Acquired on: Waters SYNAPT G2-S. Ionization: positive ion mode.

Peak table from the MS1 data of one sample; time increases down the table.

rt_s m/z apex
123 467.114 2.1e3
123 452.121 1.3e3
123 148.076 1.2e3
123 231.113 1.2e3
128 235.096 1.8e3
128 275.090 1.7e3
128 443.151 1.6e3
131 161.060 2.0e3
131 191.106 1.9e3
131 436.159 1.4e3
131 323.110 1.4e3
131 131.050 1.3e3
136 186.056 1.9e3
140 436.123 2.1e3
140 353.156 1.7e3
140 220.061 1.5e3
140 449.141 1.1e3
145 284.148 2.1e3
145 245.080 1.8e3
145 302.101 1.8e3
145 328.118 1.8e3
145 277.105 1.5e3
145 479.149 1.5e3
145 297.128 1.3e3
145 305.097 1.1e3
152 477.139 2.2e3
152 419.094 2.1e3
152 299.095 2.1e3
152 203.070 2.0e3
152 405.115 1.9e3
152 291.121 1.8e3
152 453.137 1.7e3
152 259.096 1.7e3
152 384.133 1.7e3
152 435.125 1.6e3
152 403.100 1.4e3
152 229.086 1.1e3
157 453.172 1.8e3
157 290.140 1.3e3
157 197.116 1.2e3
160 365.120 1.9e3
160 373.146 1.8e3
160 447.126 9.3e2
160 369.186 8.4e2
160 325.163 8.1e2
165 219.101 1.6e3
165 128.062 7.9e2
168 239.126 2.2e3
168 145.102 1.4e3
168 131.086 1.2e3
168 167.107 8.9e2
173 297.131 1.8e3
173 235.132 1.1e3
177 161.096 1.7e3
177 246.075 1.7e3
177 301.074 1.4e3
177 399.096 8.1e2
177 189.053 6.6e2
180 201.125 1.7e3
180 467.151 1.4e3
180 273.076 1.2e3
180 182.058 1.1e3
180 417.115 9.2e2
180 217.123 7.2e2
180 129.070 5.2e2
185 195.101 2.2e3
185 217.085 1.8e3
185 475.120 1.5e3
185 374.253 1.3e3
185 119.049 1.3e3
185 232.997 1.3e3
185 353.122 1.0e3
185 223.062 9.5e2
185 301.106 6.0e2
189 123.044 1.0e3
189 252.125 1.0e3
189 302.101 8.4e2
189 355.136 5.1e2
189 214.987 4.0e2
194 209.116 1.7e3
194 443.121 1.6e3
194 289.104 8.2e2
197 273.167 2.2e3
197 229.141 1.4e3
197 291.120 1.0e3
197 201.956 8.6e2
197 297.168 6.7e2
202 450.176 2.1e3
202 295.152 2.0e3
202 269.136 1.8e3
202 369.116 1.5e3
202 233.013 1.4e3
202 271.060 9.9e2
205 231.101 1.3e3
205 117.070 9.5e2
205 177.128 4.2e2
209 126.971 1.6e3
209 115.054 1.4e3
209 110.976 1.0e3
209 141.018 5.8e2
